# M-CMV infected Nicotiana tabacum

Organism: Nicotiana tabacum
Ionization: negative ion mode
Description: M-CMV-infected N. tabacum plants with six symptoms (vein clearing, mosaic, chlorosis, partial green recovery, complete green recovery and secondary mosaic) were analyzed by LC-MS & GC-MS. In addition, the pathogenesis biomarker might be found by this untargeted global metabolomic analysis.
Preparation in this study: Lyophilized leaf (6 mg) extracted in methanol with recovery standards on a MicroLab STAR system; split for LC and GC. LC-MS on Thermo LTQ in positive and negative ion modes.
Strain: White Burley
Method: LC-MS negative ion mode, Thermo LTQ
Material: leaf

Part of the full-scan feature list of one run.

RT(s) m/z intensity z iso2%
260 705.0 5.7e2 - -
260 383.0 1.6e3 - -
260 660.4 6.8e2 - -
260 461.3 6.8e2 - -
260 536.5 6.2e2 - -
260 357.7 5.5e2 - -
260 252.4 5.2e2 - -
261 373.3 5.5e3 1 -
261 577.3 1.0e3 - -
261 417.3 6.3e2 - -
261 535.3 6.2e2 - -
261 576.7 6.0e2 - -
261 625.2 5.5e2 - -
261 238.4 5.1e2 - -
261 445.3 1.4e3 - -
261 372.5 1.1e3 - -
261 723.3 6.3e2 - -
261 569.4 5.9e2 - -
262 349.2 2.5e3 - -
262 371.3 1.9e3 - -
262 892.5 1.8e3 - -
262 236.3 1.1e3 - -
262 446.3 7.5e2 - -
262 835.6 5.5e2 - -
262 676.3 5.5e2 - -
262 298.5 5.5e2 - -
262 501.1 5.2e2 - -
263 368.3 1.1e3 - -
263 594.2 8.5e2 - -
263 533.3 7.8e2 - -
263 538.5 7.1e2 - -
263 690.3 6.6e2 1 -
263 633.4 6.6e2 - -
263 562.6 6.6e2 - -
263 429.1 6.4e2 - -
263 572.3 6.1e2 - -
263 831.4 5.2e2 - -
263 413.0 4.9e3 1 -
263 365.2 4.4e3 1 -
263 681.4 2.4e3 - -
263 367.2 1.9e3 - -
263 435.1 1.8e3 - -
263 392.2 1.5e3 - -
263 579.5 1.3e3 1 -
263 703.5 9.8e2 - -
263 426.2 9.3e2 - -
263 342.1 8.8e2 - -
263 434.4 8.0e2 - -
263 760.4 7.4e2 - -
263 747.6 7.4e2 - -
263 539.4 6.0e2 - -
264 341.2 2.0e3 - -
264 457.1 1.2e3 - -
264 521.4 1.1e3 - -
264 366.1 8.5e2 - -
264 319.3 7.3e2 - -
264 391.3 6.7e2 - -
264 730.3 5.2e2 - -
264 376.3 2.4e3 - -
264 409.3 1.5e3 - -
264 671.6 1.1e3 1 -
264 669.3 8.8e2 1 -
264 361.2 8.4e2 - -
264 473.4 7.1e2 - -
264 739.3 6.7e2 - -
264 540.6 6.5e2 - -
264 364.4 6.3e2 - -
264 930.6 6.1e2 - -
264 382.7 6.0e2 - -
264 606.6 6.0e2 - -
264 697.5 5.5e2 - -
264 968.7 5.3e2 - -
264 676.8 5.2e2 - -
265 144.2 2.2e3 - -
265 825.4 2.1e3 1 -
265 847.3 1.2e3 1 25
265 410.4 8.1e2 - -
265 869.4 6.7e2 - -
265 425.2 6.2e2 - -
265 559.2 6.1e2 - -
265 644.7 5.9e2 - -
265 316.8 5.4e2 - -
265 458.3 6.4e2 - -
266 715.1 2.4e3 1 25
266 390.3 1.7e3 - -
266 301.2 1.4e3 - -
266 335.3 1.0e3 - -
266 402.0 6.3e2 - -
266 459.4 6.1e2 - -
266 454.4 5.5e2 - -
266 419.1 5.4e2 - -
266 846.3 5.3e2 - -
266 303.3 5.1e2 - -
266 665.2 5.0e2 - -
266 569.0 4.6e3 1 16
266 362.2 2.6e3 1 -
266 525.1 1.4e3 - -
266 619.1 9.0e2 - -
266 510.1 8.6e2 - -
266 504.9 5.4e2 - -
267 474.2 3.5e3 1 -
267 476.2 1.6e3 - -
267 317.4 1.3e3 - -
267 394.3 1.0e3 - -
267 377.2 9.6e2 - -
267 451.3 9.0e2 - -
267 477.3 8.4e2 - -
267 706.8 7.8e2 - -
267 591.1 7.5e2 1 -
267 507.2 7.3e2 - -
267 660.6 6.4e2 - -
267 647.1 5.9e2 - -
267 577.3 5.7e2 - -
267 517.6 5.2e2 - -
267 531.3 3.6e3 1 -
267 568.3 9.2e2 - -
267 520.5 6.7e2 - -
268 395.1 1.6e3 - -
268 178.3 1.2e3 - -
268 643.5 6.9e2 - -
268 449.2 6.2e2 - -
268 441.0 6.2e2 - -
268 415.3 6.0e2 - -
268 624.4 5.8e2 - -
268 511.2 5.7e2 - -
268 384.4 5.5e2 - -
268 498.4 5.4e2 - -
268 389.4 5.2e2 - -
268 307.2 1.8e3 - -
268 725.3 1.2e3 - -
268 337.1 9.3e2 - -
268 248.1 9.1e2 - -
268 305.3 8.6e2 - -
268 447.2 8.4e2 - -
268 386.4 5.9e2 - -
268 448.3 5.8e2 - -
268 400.1 5.2e2 - -
268 657.3 5.1e2 - -
269 573.4 2.1e3 1 -
269 313.3 1.6e3 - -
269 286.6 1.1e3 - -
269 287.1 9.1e2 - -
269 404.3 7.8e2 - -
269 381.2 5.9e2 - -
269 663.3 5.9e2 - -
269 500.6 5.7e2 - -
269 456.4 4.5e3 - -
269 264.4 1.3e3 - -
269 389.1 8.7e2 - -
269 455.5 7.4e2 - -
269 478.3 7.2e2 - -
269 666.8 5.6e2 - -
269 406.3 5.4e2 - -
270 327.3 3.2e3 - -
270 469.4 1.0e3 - -
270 465.3 8.5e2 - -
270 278.4 7.6e2 - -
270 498.8 6.7e2 - -
270 651.3 5.4e2 - -
270 546.5 5.2e2 - -
270 712.6 5.2e2 - -
270 430.2 5.1e2 - -
270 328.4 1.3e3 - -
270 421.1 9.5e2 - -
270 252.1 7.8e2 - -
270 376.9 7.1e2 - -
270 292.2 5.9e2 - -
270 671.2 5.4e2 - -
270 446.5 5.2e2 - -
271 374.9 6.8e2 - -
271 470.4 6.2e2 - -
271 291.1 5.9e2 - -
271 398.1 5.3e2 - -
271 559.5 5.2e2 - -
271 745.3 5.1e2 - -
271 343.3 2.4e3 - -
271 254.5 2.0e3 - -
271 409.2 1.5e3 - -
272 621.4 1.7e3 1 -
272 321.2 1.5e3 1 -
272 319.4 1.5e3 - -
272 310.4 1.3e3 - -
272 322.4 7.6e2 - -
272 551.2 6.4e2 - -
272 449.3 5.5e2 - -
272 473.1 4.0e3 1 -
272 307.3 1.6e3 - -
272 263.2 1.2e3 - -
272 472.4 9.6e2 - -
272 519.4 8.3e2 - -
272 296.5 5.6e2 - -
272 679.4 5.5e2 - -
273 325.3 4.0e3 1 -
273 373.2 2.8e3 1 -
273 771.4 7.8e2 1 -
273 515.4 6.1e2 - -
273 388.2 5.6e2 - -
273 462.5 5.5e2 - -
273 522.9 2.7e3 1 -
273 323.3 2.0e3 - -
273 359.2 6.9e2 - -
273 368.2 6.1e2 - -
274 429.2 9.5e2 - -
274 399.2 6.0e2 - -
274 296.3 5.7e2 - -
274 546.1 5.4e2 - -
274 220.3 1.2e3 - -
274 516.8 7.0e2 - -
274 442.2 5.6e2 - -
274 238.3 5.3e2 - -
275 936.7 5.3e3 - -
275 440.3 1.3e3 - -
275 540.4 6.6e2 - -
275 364.3 6.3e2 - -
275 695.5 5.9e2 - -
275 485.2 5.9e2 - -
275 358.3 5.6e2 - -
275 341.3 1.8e3 - -
275 272.9 1.3e3 - -
275 662.3 5.6e2 - -
275 687.0 5.4e2 - -
275 617.3 5.4e2 - -
275 422.3 5.3e2 - -
275 659.2 5.0e2 - -
276 356.7 1.6e3 - -
276 308.3 1.3e3 - -
276 315.3 8.4e2 - -
276 392.6 7.3e2 - -
276 577.4 5.4e2 - -
276 460.5 5.2e2 - -
276 477.9 5.2e2 - -
276 378.7 8.5e2 - -
276 491.2 7.5e2 - -
276 463.2 7.0e2 - -
276 410.4 6.1e2 - -
276 406.7 6.0e2 - -
276 492.9 5.4e2 - -
276 408.4 5.2e2 - -
277 395.2 1.0e3 - -
277 431.2 9.0e2 - -
277 539.4 7.3e2 - -
277 555.3 5.9e2 - -
277 583.0 2.3e3 1 -
277 88.2 2.1e3 - -
277 197.1 1.8e3 - -
277 342.3 8.9e2 - -
277 415.1 5.3e2 - -
278 579.4 3.8e3 1 -
278 433.2 1.4e3 - -
278 585.3 9.7e2 - -
278 582.6 8.0e2 - -
278 645.4 6.8e2 - -
278 455.2 6.2e2 - -
278 316.0 6.1e2 - -
278 507.3 5.8e2 - -
278 559.3 5.6e2 - -
278 572.2 5.6e2 - -
278 642.4 5.3e2 - -
278 282.4 9.8e2 - -
278 371.1 9.0e2 - -
278 601.3 7.6e2 - -
278 456.4 6.0e2 - -
278 639.3 6.0e2 - -
278 661.4 5.3e2 - -
278 411.1 5.1e2 - -
279 289.0 1.1e3 - -
279 705.1 8.2e2 1 -
279 388.6 7.6e2 - -
279 587.4 7.1e2 - -
279 366.5 6.2e2 - -
279 718.6 5.1e2 - -
279 323.2 3.3e3 1 -
279 531.4 8.1e2 - -
279 599.3 7.4e2 - -
279 561.5 5.5e2 - -
279 716.0 5.3e2 - -
279 542.9 5.3e2 - -
279 496.0 5.2e2 - -
279 773.1 5.2e2 - -
279 603.5 5.1e2 - -
280 174.2 2.8e3 - -
280 250.9 2.1e3 - -
280 537.1 1.1e3 1 -
280 385.2 9.7e2 - -
280 142.2 9.4e2 - -
280 830.5 7.6e2 - -
280 348.7 7.5e2 - -
280 386.1 6.3e2 - -
280 293.4 5.8e2 - -
280 430.2 5.4e2 - -
280 394.2 5.3e2 - -
280 532.4 5.2e2 - -
280 627.5 5.2e2 - -
280 369.3 6.4e2 - -
280 176.1 6.4e2 - -
280 597.5 6.4e2 - -
281 217.1 4.6e3 1 -
281 699.1 3.1e3 1 -
281 563.4 8.5e2 - -
281 286.7 8.2e2 - -
281 82.5 7.8e2 - -
281 473.3 6.8e2 - -
281 564.4 5.6e2 - -
281 518.7 5.4e2 - -
281 432.6 5.3e2 - -
281 364.5 5.0e2 - -
281 90.2 3.3e3 - -
281 555.4 2.8e3 1 -
281 239.1 1.9e3 - -
281 402.2 6.9e2 - -
281 338.3 6.4e2 - -
281 663.3 6.0e2 - -
281 669.4 5.3e2 - -
282 510.0 2.6e3 1 24
282 209.1 1.6e3 - -
282 509.1 1.2e3 - -
282 240.1 6.7e2 - -
282 685.8 5.0e2 - -
282 453.3 1.5e3 - -
282 459.2 1.0e3 1 -
282 484.5 9.6e2 - -
282 314.9 8.7e2 - -
282 454.4 8.6e2 - -
282 683.3 6.6e2 - -
282 522.6 6.4e2 - -
282 238.4 5.6e2 - -
282 684.6 5.5e2 - -
282 471.3 5.5e2 - -
282 517.5 5.4e2 - -
282 303.2 5.1e2 - -
283 160.3 1.8e3 - -
283 372.9 1.5e3 - -
283 352.8 1.3e3 - -
283 375.2 1.1e3 - -
283 565.3 1.0e3 1 -
283 561.1 5.9e2 - -
283 461.4 5.6e2 - -
283 732.8 5.2e2 - -
283 558.6 5.2e2 - -
283 187.1 4.6e3 - -
283 417.1 1.1e3 - -
283 591.2 9.6e2 - -
283 499.4 9.5e2 - -
283 697.2 9.4e2 - -
283 477.3 5.1e2 - -
284 333.3 4.3e3 - -
284 714.4 2.5e3 - -
284 547.3 2.0e3 1 -
284 265.0 1.2e3 - -
284 349.3 9.7e2 - -
284 287.0 8.0e2 - -
284 549.3 7.4e2 1 -
284 478.4 5.7e2 - -
284 713.4 5.4e2 - -
284 540.6 5.2e2 - -
284 799.4 1.3e3 - -
284 212.2 1.0e3 - -
284 671.2 9.2e2 - -
284 262.3 7.9e2 - -
284 865.1 5.7e2 - -
284 724.5 5.5e2 - -
284 691.2 5.0e2 - -
285 395.3 5.4e3 1 -
285 270.3 2.4e3 - -
285 567.4 1.7e3 1 -
285 335.3 1.5e3 - -
285 480.1 1.2e3 1 -
285 602.6 1.1e3 - -
285 261.3 1.1e3 - -
285 479.2 1.0e3 - -
285 603.8 9.9e2 1 -
285 631.4 9.3e2 - -
285 610.5 8.7e2 - -
285 473.0 7.8e2 - -
285 653.3 7.7e2 - -
285 371.2 7.6e2 - -
285 446.3 7.5e2 - -
285 687.4 7.1e2 - -
285 506.2 6.6e2 - -
285 597.4 6.0e2 - -
285 498.4 5.2e2 - -
285 490.6 5.0e2 - -
285 729.3 5.0e2 - -
285 569.1 4.5e3 1 12
285 586.2 1.1e3 - -
285 350.6 8.4e2 - -
285 670.3 7.1e2 - -
285 524.3 6.8e2 - -
285 542.8 6.5e2 - -
285 817.5 5.5e2 - -
285 557.4 5.4e2 - -
286 305.1 5.3e3 1 -
286 264.5 1.8e3 - -
286 609.0 1.2e3 - -
286 389.0 8.1e2 - -
286 485.0 7.0e2 - -
286 364.2 7.0e2 - -
286 322.8 6.8e2 - -
286 439.5 6.4e2 - -
286 392.4 5.9e2 - -
